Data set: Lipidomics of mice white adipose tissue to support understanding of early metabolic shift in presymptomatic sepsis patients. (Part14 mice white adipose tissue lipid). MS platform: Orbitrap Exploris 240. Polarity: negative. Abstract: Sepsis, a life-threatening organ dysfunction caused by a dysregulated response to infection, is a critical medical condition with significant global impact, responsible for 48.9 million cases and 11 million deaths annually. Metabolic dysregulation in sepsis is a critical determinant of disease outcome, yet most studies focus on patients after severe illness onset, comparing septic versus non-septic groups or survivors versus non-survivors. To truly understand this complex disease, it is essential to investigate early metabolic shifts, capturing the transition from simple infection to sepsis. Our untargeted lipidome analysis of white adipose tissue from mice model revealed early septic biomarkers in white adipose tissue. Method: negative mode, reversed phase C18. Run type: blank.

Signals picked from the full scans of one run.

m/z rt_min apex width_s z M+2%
309.963 0.67 7.7e4 4 - -
323.885 0.69 9.2e4 30 - -
229.144 0.70 7.4e4 3 - -
479.943 0.70 5.9e4 5 - -
385.021 0.71 2.8e5 4 1 19
403.946 0.71 2.3e5 4 1 55
297.047 0.71 1.3e5 3 - -
413.974 0.71 1.3e5 5 1 -
431.027 0.72 1.1e5 7 - -
236.759 0.72 8.4e4 144 - -
449.951 0.72 6.8e4 4 - -
234.761 0.73 1.9e5 146 - -
232.764 0.74 2.6e5 145 - -
433.964 0.74 8.5e4 3 - -
328.956 0.74 8.3e4 3 - -
243.160 0.74 7.1e4 3 - -
355.028 0.76 3.0e6 3 1 10
373.953 0.76 2.2e6 4 1 42
383.982 0.76 1.3e6 4 1 11
363.924 0.76 6.5e5 3 1 67
371.958 0.76 1.4e5 3 - -
367.918 0.76 1.1e5 3 - -
423.935 0.76 1.1e5 3 - -
399.035 0.76 8.4e4 3 - -
381.986 0.76 7.9e4 3 - -
377.947 0.76 7.3e4 3 - -
396.959 0.76 7.3e4 3 - -
322.887 0.76 6.9e4 140 - -
451.969 0.76 6.7e4 4 - -
327.034 0.76 5.9e4 3 - -
271.007 0.77 6.0e4 119 - -
265.148 0.78 1.2e5 4 - -
293.176 0.79 2.6e6 3 1 -
236.105 0.79 6.0e5 3 1 -
418.041 0.79 3.8e5 3 1 57
221.155 0.79 3.5e5 3 1 -
409.145 0.79 2.1e5 3 - -
428.069 0.79 1.5e5 3 - -
438.098 0.79 1.1e5 3 - -
430.066 0.79 6.1e4 3 - -
454.017 0.79 5.8e4 3 - -
361.163 0.80 8.6e4 3 - -
381.150 0.80 5.6e4 3 - -
459.040 0.81 2.4e5 5 1 18
477.964 0.81 2.2e5 5 1 58
371.066 0.81 8.7e4 5 - -
505.046 0.81 8.5e4 3 - -
523.970 0.81 6.3e4 3 - -
401.034 0.82 2.5e5 3 1 -
228.960 0.82 1.0e5 138 - -
409.930 0.82 7.9e4 3 - -
487.993 0.83 2.2e5 5 1 19
461.000 0.85 9.6e4 5 - -
309.174 0.85 6.4e4 5 - -
230.766 0.88 1.6e5 145 - -
456.005 0.88 9.4e4 3 - -
632.817 0.88 7.1e4 35 - -
312.172 0.88 7.0e4 24 - -
497.954 0.88 5.8e4 3 - -
470.978 0.88 5.7e4 3 - -
429.047 0.89 2.1e6 4 1 15
447.972 0.89 2.0e6 4 1 45
458.001 0.89 1.1e6 3 1 17
437.943 0.89 6.6e5 3 1 83
441.937 0.89 1.5e5 3 1 -
570.846 0.89 1.3e5 125 - -
445.977 0.89 1.2e5 3 1 -
451.966 0.89 1.1e5 3 - -
310.870 0.89 7.5e4 37 - -
502.859 0.90 1.4e5 150 - -
579.064 0.95 6.1e4 4 - -
551.983 0.99 1.5e5 7 - -
562.012 0.99 1.5e5 4 1 28
533.058 0.99 1.3e5 8 1 26
254.957 0.99 9.6e4 144 - -
346.018 0.99 9.2e4 186 - -
553.981 0.99 8.0e4 7 1 -
233.155 1.00 2.9e5 7 1 -
437.943 1.02 1.5e5 4 - -
439.940 1.02 1.2e5 4 1 -
313.078 1.02 9.7e4 4 1 -
208.977 1.04 6.9e4 121 - -
210.950 1.06 7.6e5 164 - -
256.955 1.06 6.6e5 158 - -
203.074 1.06 7.4e4 11 - -
503.066 1.07 2.0e6 4 1 20
521.991 1.07 1.6e6 4 1 53
511.962 1.07 7.6e5 4 1 74
304.914 1.07 7.5e5 754 - -
532.019 1.07 6.8e5 5 1 26
515.956 1.07 1.7e5 3 - -
525.986 1.07 1.6e5 3 1 -
489.014 1.07 1.0e5 4 1 -
519.995 1.07 9.6e4 5 - -
571.974 1.07 7.3e4 3 - -
507.939 1.07 6.8e4 4 - -
530.024 1.07 6.1e4 4 - -
509.966 1.07 6.0e4 3 - -
518.832 1.07 6.0e4 35 - -
534.968 1.07 5.9e4 3 - -
255.770 1.09 8.6e4 32 - -
378.858 1.09 6.7e4 41 - -
544.997 1.09 6.0e4 3 - -
206.973 1.14 3.2e6 202 - -
215.868 1.14 6.1e5 752 - -
217.866 1.14 4.3e5 739 - -
227.894 1.14 1.1e5 90 - -
241.946 1.14 8.7e4 16 - -
307.936 1.14 5.7e4 8 - -
229.874 1.15 1.9e5 744 - -
434.872 1.16 1.7e5 129 - -
250.145 1.19 6.0e4 6 - -
636.031 1.22 1.1e5 3 1 32
626.002 1.22 9.6e4 5 - -
627.003 1.22 6.6e4 5 - -
607.077 1.23 9.7e4 5 1 48
628.000 1.23 7.7e4 5 1 -
369.207 1.26 5.7e4 3 - -
418.894 1.28 6.5e4 50 - -
207.976 1.31 1.6e5 154 - -
521.991 1.33 5.9e4 7 1 50
581.957 1.40 1.1e5 4 1 58
563.033 1.40 9.7e4 4 - -
564.034 1.40 6.0e4 5 1 -
573.390 1.41 1.7e6 4 1 6
203.087 1.41 1.9e5 5 - -
703.348 1.41 9.9e4 4 - -
623.955 1.41 8.9e4 4 1 66
641.377 1.41 8.1e4 4 1 -
274.960 1.41 5.9e4 123 - -
577.085 1.42 1.7e6 4 1 29
596.009 1.42 1.2e6 4 1 61
585.981 1.42 7.5e5 4 1 88
606.038 1.42 5.2e5 4 1 27
221.025 1.42 3.4e5 406 - -
589.975 1.42 1.9e5 5 1 19
572.384 1.42 1.1e5 5 - -
594.014 1.42 8.6e4 4 - -
203.082 1.42 8.3e4 5 - -
645.992 1.42 6.5e4 3 - -
621.957 1.43 7.3e4 4 1 -
485.338 1.49 3.7e5 4 1 -
341.049 1.49 3.3e5 509 - -
586.820 1.51 6.1e4 161 - -
619.787 1.51 5.8e4 98 - -
299.002 1.58 2.2e5 476 - -
681.296 1.58 1.5e5 4 1 -
681.097 1.64 5.8e4 6 1 47
700.021 1.64 5.7e4 9 1 64
219.175 1.65 2.6e5 5 1 -
473.074 1.81 6.4e4 4 - -
659.999 2.00 5.1e5 5 1 98
695.976 2.00 6.8e4 5 1 -
313.078 2.00 6.3e4 5 - -
651.103 2.01 9.1e5 5 1 36
670.028 2.01 5.5e5 5 1 73
680.057 2.01 2.0e5 5 1 42
663.994 2.01 1.8e5 5 1 20
697.973 2.01 8.8e4 4 1 41
223.028 2.01 7.4e4 9 - -
239.060 2.03 7.3e4 10 - -
454.135 2.06 6.3e4 3 - -
341.913 2.09 6.6e4 70 - -
454.134 2.18 2.5e5 4 1 69
492.108 2.18 2.3e5 5 1 50
490.111 2.18 2.0e5 4 1 -
204.974 2.36 1.9e5 175 - -
607.059 2.39 9.2e4 6 1 -
320.886 2.51 1.4e5 153 - -
310.857 2.59 6.7e4 98 - -
421.841 2.59 5.8e4 126 - -
231.871 2.79 7.7e4 164 - -
754.076 2.93 1.4e5 5 1 47
313.078 2.93 9.6e4 5 1 -
769.994 2.93 7.0e4 5 - -
770.996 2.93 5.7e4 3 - -
725.122 2.94 7.5e5 5 1 45
734.018 2.94 5.7e5 5 1 90
744.047 2.94 4.4e5 5 1 81
748.043 2.94 1.3e5 5 1 -
771.993 2.94 8.8e4 5 1 52
257.768 2.94 6.7e4 68 - -
253.773 2.95 6.3e4 146 - -
482.166 3.02 6.0e4 5 - -
416.074 3.05 4.5e5 5 1 94
420.068 3.05 1.5e5 5 - -
426.103 3.05 7.3e4 5 1 70
384.161 3.06 5.8e4 5 - -
200.859 3.07 1.2e5 3 - -
494.245 3.15 8.5e4 112 - -
518.142 3.16 5.0e5 4 1 84
482.166 3.16 4.8e5 4 1 60
522.136 3.16 1.4e5 4 1 -
492.195 3.16 6.8e4 3 - -
689.974 3.38 1.8e5 5 1 99
227.494 3.38 1.4e5 3 - -
693.969 3.38 7.8e4 5 - -
681.078 3.40 2.1e5 5 1 37
700.002 3.40 1.3e5 5 1 78
503.140 3.48 6.8e4 54 - -
